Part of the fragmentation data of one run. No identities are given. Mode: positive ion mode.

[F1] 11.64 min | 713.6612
ions <- data.frame(mz = c(127.0358, 158.9657, 226.8859, 226.9502, 235.1585, 255.2734, 263.1164, 294.9450, 300.9651, 391.2258, 416.2345, 424.3616, 446.9100, 460.3630, 514.7874, 576.9171, 578.5146, 580.4980, 628.3532, 630.3752, 644.5018, 647.5457, 653.2178, 681.6166, 709.5077, 710.4971, 711.4583, 711.6006),
  rel_int = c(33.6, 30.6, 34.3, 91.0, 33.6, 39.5, 29.1, 61.2, 34.3, 35.8, 29.8, 32.1, 32.8, 33.6, 30.6, 31.3, 44.0, 31.3, 36.6, 29.8, 35.1, 34.3, 32.8, 38.0, 38.8, 39.5, 100.0, 36.6))

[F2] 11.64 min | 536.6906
ions <- data.frame(mz = c(109.1006, 128.9563, 142.9437, 157.0520, 173.8596, 182.0947, 234.8961, 236.2370, 264.2636, 264.9370, 270.3185, 317.2201, 324.8423, 350.3680, 397.3905, 436.3810, 451.7824, 471.8133, 481.2833, 502.2401, 507.2924, 523.3683, 533.3332, 533.8710, 534.3195, 534.4929, 534.5413, 534.5983),
  rel_int = c(40.0, 47.4, 52.6, 73.7, 46.3, 70.5, 50.5, 41.1, 51.6, 68.5, 43.2, 49.5, 37.9, 41.1, 48.4, 44.2, 44.2, 48.4, 47.4, 39.0, 51.6, 46.3, 43.2, 57.9, 44.2, 100.0, 50.5, 39.0))

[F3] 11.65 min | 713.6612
ions <- data.frame(mz = c(142.9389, 158.9732, 226.9487, 237.1340, 245.1190, 252.1700, 255.2320, 300.1267, 320.8550, 330.2303, 362.9229, 431.1900, 481.1610, 497.3240, 541.5499, 574.3387, 647.3159, 648.3796, 655.3966, 664.5172, 701.9142, 710.4763, 710.5208, 710.9987, 711.3484, 711.4341, 711.5300, 711.5927),
  rel_int = c(33.6, 39.2, 100.0, 39.2, 36.0, 32.8, 41.6, 40.8, 35.2, 32.8, 60.8, 33.6, 32.0, 32.0, 32.8, 32.8, 32.0, 33.6, 32.8, 36.8, 32.8, 32.0, 36.0, 36.0, 49.6, 56.0, 36.8, 40.0))

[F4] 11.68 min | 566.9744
ions <- data.frame(mz = c(113.1365, 133.0814, 137.1177, 158.9630, 159.0006, 184.8879, 188.0450, 226.9516, 240.1589, 261.2311, 266.8513, 286.0868, 294.9360, 340.1582, 362.3778, 362.9252, 398.1919, 429.3216, 430.9129, 498.2959, 511.5582, 520.5717, 522.5427, 563.3550, 564.6216, 565.3072, 565.3566, 565.4157),
  rel_int = c(11.7, 10.2, 11.5, 37.7, 12.6, 10.4, 10.4, 100.0, 10.6, 9.8, 13.1, 9.8, 40.8, 10.4, 9.8, 61.0, 10.2, 10.9, 69.8, 11.1, 14.0, 10.6, 19.7, 23.1, 11.5, 17.1, 21.5, 12.4))

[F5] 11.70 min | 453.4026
ions <- data.frame(mz = c(103.9515, 158.9682, 178.9849, 184.8875, 187.0357, 188.0384, 188.9797, 203.9080, 216.9199, 226.9549, 228.0685, 242.2733, 245.2592, 249.9407, 259.0213, 289.1009, 311.1202, 329.0632, 337.8648, 339.1866, 370.8295, 385.0859, 385.3030, 408.4189, 415.3986, 416.7585, 451.2183, 451.3039),
  rel_int = c(6.1, 5.5, 5.4, 5.7, 100.0, 12.9, 4.8, 4.7, 6.4, 4.7, 5.4, 5.0, 7.5, 5.7, 8.1, 4.4, 5.2, 4.3, 5.7, 4.3, 4.9, 5.9, 8.1, 5.5, 4.4, 9.1, 9.5, 6.3))

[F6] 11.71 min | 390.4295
ions <- data.frame(mz = c(158.9606, 184.8902, 222.0736, 252.8757, 289.1753, 314.7427, 324.3618, 349.2700, 350.4313, 350.8125, 371.1701, 372.2252, 387.1781),
  rel_int = c(84.3, 92.2, 86.3, 62.7, 100.0, 68.6, 70.6, 78.5, 80.4, 88.3, 72.6, 68.6, 74.5))

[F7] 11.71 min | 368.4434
ions <- data.frame(mz = c(76.0088, 108.1154, 111.1178, 130.1191, 130.1568, 144.1430, 148.0082, 187.1893, 231.0566, 245.2156, 252.8784, 256.2526, 271.0290, 285.1286, 296.3326, 312.2831, 312.3259, 324.3224, 326.3361, 337.6526, 337.7185, 366.1353, 366.2374, 366.3810),
  rel_int = c(61.7, 53.4, 60.3, 63.0, 63.0, 49.3, 60.3, 71.3, 49.3, 58.9, 64.4, 60.3, 53.4, 60.3, 64.4, 68.5, 100.0, 48.0, 48.0, 69.9, 69.9, 42.5, 60.3, 45.2))

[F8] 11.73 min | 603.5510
ions <- data.frame(mz = c(108.0844, 130.9937, 158.9656, 226.9531, 227.9508, 263.1648, 285.2898, 291.1941, 292.1814, 293.2028, 365.1945, 366.1764, 423.2881, 439.1566, 449.2311, 461.2302, 469.9083, 502.4854, 533.4785, 558.6090, 559.4042, 569.3323, 582.4943, 600.3629, 601.3464, 601.4276, 601.4748, 601.5261),
  rel_int = c(79.2, 61.1, 65.0, 81.9, 66.3, 48.1, 55.8, 46.8, 49.4, 49.4, 59.7, 51.9, 61.1, 51.9, 53.3, 49.4, 49.4, 49.4, 53.3, 63.6, 57.2, 65.0, 48.1, 53.3, 57.2, 54.6, 49.4, 100.0))

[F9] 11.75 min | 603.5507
ions <- data.frame(mz = c(128.9516, 188.1077, 207.0943, 226.2476, 226.9496, 232.8962, 286.2450, 291.1887, 294.9362, 296.3425, 313.2724, 348.2141, 354.8331, 362.9197, 363.9250, 399.1852, 430.9187, 462.2560, 498.9357, 500.3592, 502.4224, 520.5690, 538.4232, 539.3979, 560.3077, 578.3704, 601.4412, 601.4943),
  rel_int = c(39.1, 37.3, 48.2, 39.1, 81.8, 35.4, 36.4, 63.6, 70.9, 57.3, 43.6, 36.4, 39.1, 38.2, 81.8, 43.6, 36.4, 46.4, 45.5, 40.9, 40.0, 36.4, 42.7, 45.5, 42.7, 37.3, 100.0, 44.5))

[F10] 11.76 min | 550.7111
ions <- data.frame(mz = c(122.0983, 168.9793, 173.0757, 208.1037, 208.9514, 226.9524, 235.1368, 254.2852, 259.0516, 268.2054, 271.2777, 271.3203, 282.3072, 293.1991, 307.1764, 308.2027, 310.3410, 320.8656, 339.0323, 356.4056, 465.2474, 470.3091, 504.3826, 547.4220, 548.2014, 548.3372, 548.5043, 548.5771),
  rel_int = c(50.6, 63.8, 100.0, 54.2, 55.4, 44.6, 61.4, 54.2, 57.8, 50.6, 54.2, 45.8, 51.8, 47.0, 56.6, 47.0, 55.4, 54.2, 50.6, 71.1, 48.2, 55.4, 53.0, 50.6, 65.0, 49.4, 45.8, 73.5))

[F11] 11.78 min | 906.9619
ions <- data.frame(mz = c(97.0986, 111.1199, 158.9633, 163.1123, 220.0999, 226.9507, 362.9251, 369.1719, 382.3025, 406.0779, 430.9120, 446.3085, 494.5681, 498.9024, 566.8902, 603.4639, 634.8753, 702.8533, 704.8539, 770.8405, 812.8832, 830.7971, 837.5537, 860.4139, 903.5543, 903.6209, 904.5589, 904.7519),
  rel_int = c(7.8, 8.5, 15.2, 7.6, 8.9, 100.0, 8.7, 9.9, 8.0, 8.3, 18.6, 11.4, 8.0, 13.0, 12.8, 13.6, 12.3, 10.9, 7.8, 12.5, 8.9, 8.3, 8.0, 8.0, 9.0, 8.1, 24.6, 8.9))

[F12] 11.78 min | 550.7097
ions <- data.frame(mz = c(109.1006, 190.9820, 207.1289, 216.0970, 281.0102, 282.3094, 284.2865, 298.3434, 301.8910, 307.1418, 311.9561, 331.0118, 409.4253, 450.5016, 485.2819, 485.3878, 486.4066, 503.2395, 503.2752, 512.9918, 516.5543, 517.4639, 525.2979, 526.3657, 537.6528, 548.5267, 548.6060, 548.8591),
  rel_int = c(39.8, 61.3, 51.6, 47.3, 59.1, 100.0, 88.1, 72.0, 45.2, 54.8, 37.6, 37.6, 45.2, 45.2, 54.8, 47.3, 72.0, 43.0, 47.3, 46.2, 46.2, 43.0, 43.0, 49.5, 50.5, 43.0, 66.6, 38.7))

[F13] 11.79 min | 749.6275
ions <- data.frame(mz = c(149.1118, 158.9606, 226.9502, 252.7771, 276.2731, 294.9433, 299.2378, 320.8481, 368.1631, 379.1921, 430.9117, 441.2889, 446.8721, 474.3838, 521.2190, 579.4100, 680.4456, 683.5350, 693.3538, 709.3765, 709.4703, 710.3828, 711.3776, 712.3767, 745.4227, 745.8286, 746.8430, 747.5611),
  rel_int = c(5.2, 4.4, 9.7, 3.8, 4.8, 3.9, 4.2, 4.0, 3.9, 4.2, 4.9, 4.4, 3.9, 4.1, 4.0, 4.2, 4.2, 4.1, 5.4, 100.0, 4.8, 47.6, 42.7, 20.8, 3.9, 4.8, 5.8, 4.1))

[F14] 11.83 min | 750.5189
ions <- data.frame(mz = c(141.1085, 226.9524, 252.0964, 277.1415, 430.9104, 522.6031, 546.9142, 624.9232, 633.3224, 665.7925, 680.4509, 693.3460, 694.3515, 695.3445, 696.3388, 707.7233, 709.3808, 710.3854, 711.3793, 712.3853, 713.3850, 714.3937, 726.8196, 736.3957, 746.5128, 746.8444, 747.5067, 748.5347),
  rel_int = c(1.8, 5.4, 2.1, 1.8, 2.1, 2.1, 2.0, 1.8, 2.0, 2.0, 2.3, 4.8, 3.2, 3.3, 2.0, 1.8, 100.0, 37.4, 46.3, 17.4, 4.9, 3.4, 1.9, 1.9, 2.1, 2.9, 2.1, 2.1))

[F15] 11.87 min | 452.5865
ions <- data.frame(mz = c(124.0127, 144.9808, 164.1080, 174.0752, 176.1372, 216.9167, 228.2885, 236.9017, 255.9740, 257.2715, 267.2717, 286.3200, 297.1423, 297.3310, 338.9858, 362.9285, 385.1859, 388.2095, 413.2704, 438.1906, 450.3046, 450.3971, 450.7224),
  rel_int = c(79.1, 64.5, 100.0, 79.1, 79.1, 61.3, 72.6, 56.4, 61.3, 64.5, 59.7, 75.8, 58.1, 75.8, 61.3, 56.4, 45.2, 59.7, 90.3, 72.6, 66.1, 69.4, 58.1))

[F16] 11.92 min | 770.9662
ions <- data.frame(mz = c(158.9657, 216.1886, 226.9512, 235.2113, 264.1935, 277.2211, 281.1749, 294.9355, 299.2769, 362.9284, 401.2216, 417.0121, 422.0911, 430.9119, 473.0746, 487.3817, 498.8989, 551.4053, 566.8907, 575.4242, 634.8801, 635.8970, 636.4067, 697.6686, 702.8643, 767.5661, 768.5779, 769.2597),
  rel_int = c(15.2, 7.5, 100.0, 6.6, 6.4, 7.2, 8.5, 6.4, 6.6, 12.4, 8.5, 8.0, 7.1, 19.9, 14.1, 7.1, 30.2, 6.9, 26.5, 6.9, 10.7, 6.9, 9.4, 7.5, 15.8, 8.3, 9.2, 8.6))

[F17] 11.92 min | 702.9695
ions <- data.frame(mz = c(122.0945, 158.9624, 226.9516, 229.9698, 292.2030, 300.9525, 319.1727, 359.3024, 362.9219, 365.2341, 375.1548, 379.1394, 430.9151, 431.9204, 498.8982, 527.4871, 566.8950, 577.1775, 636.4285, 644.4352, 666.4553, 669.9641, 698.9816, 699.4896, 699.9739, 700.4364, 700.4937, 701.4038),
  rel_int = c(10.7, 60.2, 100.0, 11.3, 10.9, 11.7, 11.7, 11.3, 57.6, 11.3, 10.2, 10.2, 85.0, 18.3, 27.6, 11.5, 22.2, 11.1, 16.1, 10.7, 10.9, 13.5, 14.3, 28.9, 10.9, 10.4, 16.5, 23.9))

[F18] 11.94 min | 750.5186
ions <- data.frame(mz = c(653.3136, 693.3474, 694.3536, 695.3470, 709.3801, 710.3838, 711.3802, 712.3825, 713.3842),
  rel_int = c(1.4, 3.7, 2.0, 1.3, 100.0, 43.2, 46.8, 17.6, 3.0))

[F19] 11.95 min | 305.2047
ions <- data.frame(mz = c(155.0488, 157.8166, 217.1171, 235.1318, 237.1042, 253.1990, 288.1147, 303.1412),
  rel_int = c(65.7, 73.5, 61.0, 62.5, 68.8, 78.2, 64.1, 100.0))

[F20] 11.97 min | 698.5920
ions <- data.frame(mz = c(158.9626, 200.9552, 226.9496, 227.9495, 271.8885, 273.1369, 277.1443, 319.1294, 323.1557, 337.1050, 362.8488, 362.9259, 363.1218, 369.2606, 372.1766, 430.9127, 498.8987, 530.8279, 541.3148, 549.4386, 562.3907, 566.8843, 610.4405, 626.8389, 634.8604, 695.4875, 696.0302, 696.4861),
  rel_int = c(16.1, 12.6, 100.0, 10.4, 9.1, 10.8, 9.7, 9.7, 10.2, 10.8, 9.5, 21.2, 12.6, 9.5, 10.4, 59.8, 20.8, 9.9, 9.3, 11.5, 9.9, 43.3, 10.2, 9.9, 20.3, 11.9, 11.9, 11.5))

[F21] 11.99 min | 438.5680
ions <- data.frame(mz = c(52.0544, 132.1011, 135.1122, 139.0780, 172.1300, 210.1219, 214.2454, 242.2834, 243.2911, 304.8939, 305.1302, 316.3061, 337.9463, 354.1378, 354.1902, 357.2003, 371.1639, 372.1666, 388.2412, 396.4192, 410.1236, 416.2887, 422.4220, 429.1648, 434.7402, 436.1771, 436.2676, 436.3058),
  rel_int = c(35.3, 32.8, 31.9, 42.2, 43.1, 49.1, 38.8, 31.0, 41.4, 34.5, 36.2, 32.8, 33.6, 44.8, 36.2, 44.8, 100.0, 44.0, 38.8, 69.0, 32.8, 31.0, 34.5, 32.8, 34.5, 31.9, 37.9, 34.5))

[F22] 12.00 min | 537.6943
ions <- data.frame(mz = c(105.0668, 200.9498, 239.0848, 265.9601, 281.0445, 282.2870, 284.2883, 285.2975, 286.2967, 324.3234, 325.2595, 385.2394, 421.1713, 433.2394, 453.7924, 458.9538, 469.3040, 470.3629, 473.1942, 473.3414, 473.4323, 489.8227, 492.6677, 493.5471, 495.6007, 534.4937, 535.3371, 535.4728),
  rel_int = c(46.3, 57.9, 37.9, 46.3, 48.4, 49.5, 41.1, 40.0, 40.0, 42.1, 37.9, 38.9, 46.3, 40.0, 73.7, 40.0, 57.9, 42.1, 41.1, 38.9, 43.2, 40.0, 52.6, 58.9, 45.3, 64.2, 62.1, 100.0))

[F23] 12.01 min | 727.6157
ions <- data.frame(mz = c(119.0820, 129.0516, 135.0011, 226.9479, 237.1899, 262.2495, 301.2284, 320.8597, 339.2865, 347.9853, 371.1678, 392.2944, 413.3216, 546.2623, 569.4147, 623.4559, 657.3993, 660.8101, 681.4642, 685.4311, 686.4391, 692.9607, 715.5319, 718.5428, 724.0104, 725.0067, 725.4128, 725.5334),
  rel_int = c(13.4, 14.7, 13.4, 17.7, 14.0, 18.4, 19.4, 14.7, 14.7, 22.7, 22.1, 13.0, 23.1, 13.0, 14.7, 14.4, 16.0, 14.7, 17.4, 100.0, 60.5, 14.7, 14.7, 16.7, 15.7, 14.0, 14.0, 25.7))

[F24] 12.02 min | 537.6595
ions <- data.frame(mz = c(199.8735, 221.1114, 226.2485, 238.2454, 264.2708, 265.9627, 279.2125, 284.2853, 284.3226, 285.0252, 285.2981, 328.8440, 355.9601, 366.9166, 401.9378, 410.9299, 414.2446, 469.3736, 471.4510, 484.1135, 492.5559, 493.5160, 494.5466, 508.5542, 512.3355, 534.5441, 535.3290, 535.3727),
  rel_int = c(38.8, 37.9, 42.7, 37.9, 48.5, 42.7, 37.9, 54.3, 73.7, 38.8, 47.6, 41.7, 49.5, 47.6, 44.6, 38.8, 42.7, 70.9, 41.7, 37.9, 36.9, 40.8, 36.9, 40.8, 42.7, 39.8, 100.0, 37.9))

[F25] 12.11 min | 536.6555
ions <- data.frame(mz = c(158.9742, 200.8545, 209.1170, 226.9493, 227.2022, 235.9174, 240.2717, 265.9619, 270.3191, 275.7954, 282.3112, 284.2931, 312.3378, 320.2658, 362.9315, 454.2462, 467.2103, 492.5561, 493.3850, 493.5486, 496.0276, 512.3597, 533.4101, 534.3287, 534.4891, 534.5614, 534.6117, 534.8220),
  rel_int = c(40.3, 29.8, 34.3, 38.8, 30.6, 27.6, 46.2, 54.5, 28.3, 32.8, 62.7, 85.8, 34.3, 29.8, 40.3, 29.8, 28.3, 29.8, 29.8, 39.6, 28.3, 40.3, 32.1, 28.3, 100.0, 56.7, 31.3, 33.6))

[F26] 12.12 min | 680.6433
ions <- data.frame(mz = c(133.0984, 147.0639, 158.9616, 183.0935, 222.8764, 277.0859, 345.1375, 431.2712, 435.2744, 439.2024, 474.9462, 495.2613, 496.2783, 514.8719, 516.3450, 520.5910, 535.2778, 551.1776, 551.3286, 553.3383, 613.3309, 649.3164, 663.4454, 664.4539, 677.4467, 677.5148, 678.4539, 678.5127),
  rel_int = c(29.4, 32.9, 37.1, 37.1, 31.5, 30.1, 35.7, 32.2, 45.5, 45.5, 32.2, 100.0, 45.5, 31.5, 30.1, 31.5, 32.2, 41.9, 43.3, 30.8, 40.6, 31.5, 53.9, 53.9, 47.6, 49.0, 45.5, 73.4))

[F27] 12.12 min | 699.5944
ions <- data.frame(mz = c(153.0583, 153.0928, 158.9630, 184.9102, 226.9502, 231.1337, 294.9446, 330.0226, 332.2715, 362.9222, 363.9371, 377.2284, 404.1938, 417.2934, 428.5273, 430.9129, 445.3365, 486.3421, 494.5660, 497.3848, 498.9011, 566.8851, 577.4178, 634.8572, 655.5280, 659.2968, 696.4702, 697.4453),
  rel_int = c(9.8, 9.2, 45.5, 10.6, 91.8, 10.0, 9.4, 9.6, 10.6, 31.8, 11.6, 10.0, 9.6, 9.8, 10.0, 100.0, 9.8, 9.4, 10.6, 10.0, 30.0, 19.8, 10.2, 13.1, 9.6, 10.6, 12.0, 11.0))

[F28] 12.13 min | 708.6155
ions <- data.frame(mz = c(226.9532, 266.2486, 294.9346, 365.6530, 383.1427, 384.1410, 439.2032, 468.3462, 495.2652, 495.4068, 496.2714, 497.2683, 525.3281, 551.3268, 552.3289, 553.3339, 607.3875, 608.3914, 609.3956, 637.4009, 638.4146, 644.5593, 663.4548, 664.4586, 665.4676, 706.3698, 706.4934, 706.5362),
  rel_int = c(12.9, 4.8, 4.7, 5.1, 8.1, 8.9, 27.4, 5.0, 100.0, 6.0, 36.9, 6.3, 5.7, 53.7, 34.6, 6.9, 11.3, 11.7, 8.4, 7.5, 8.0, 4.6, 96.0, 50.1, 10.3, 5.8, 6.7, 5.6))

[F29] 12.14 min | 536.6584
ions <- data.frame(mz = c(163.0370, 175.9529, 188.9807, 226.9531, 265.9583, 266.9635, 270.3156, 280.8783, 284.2950, 284.3336, 285.3028, 290.2811, 331.1911, 401.9605, 445.2563, 492.5521, 493.3846, 494.5222, 507.1517, 518.4858, 521.3536, 532.4540, 533.3499, 533.3994, 534.0211, 534.3428, 534.4810, 534.9412),
  rel_int = c(37.8, 34.5, 36.1, 53.8, 68.1, 33.6, 33.6, 43.7, 49.6, 42.0, 49.6, 32.8, 36.1, 37.0, 34.5, 47.1, 32.8, 37.8, 37.8, 36.1, 32.8, 43.7, 37.0, 33.6, 37.0, 42.0, 100.0, 34.5))

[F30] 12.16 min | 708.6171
ions <- data.frame(mz = c(132.9828, 253.0969, 269.0832, 301.1758, 371.1554, 383.1358, 437.8690, 439.2003, 440.0497, 440.2011, 495.2642, 496.2665, 497.2717, 497.4085, 551.3266, 551.4297, 552.3306, 553.3343, 554.3254, 607.3887, 608.3942, 663.4506, 664.4550, 665.4499, 666.4542, 691.1842, 706.4748, 708.6276),
  rel_int = c(1.9, 1.9, 2.1, 1.9, 2.2, 4.4, 2.0, 24.9, 2.2, 7.8, 100.0, 34.7, 7.0, 2.0, 56.8, 2.5, 17.0, 4.9, 2.9, 19.7, 6.4, 76.2, 27.3, 5.6, 2.6, 2.1, 2.1, 2.4))

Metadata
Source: Cyanobacteria
Acquired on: maXis
Preparation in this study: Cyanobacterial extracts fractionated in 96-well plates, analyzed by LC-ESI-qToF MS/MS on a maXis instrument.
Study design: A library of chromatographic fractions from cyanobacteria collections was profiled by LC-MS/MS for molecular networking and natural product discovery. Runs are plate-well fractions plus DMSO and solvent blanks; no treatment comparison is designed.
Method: LC-ESI-qToF MS/MS, maXis
Study: Cyanobacteria
MassIVE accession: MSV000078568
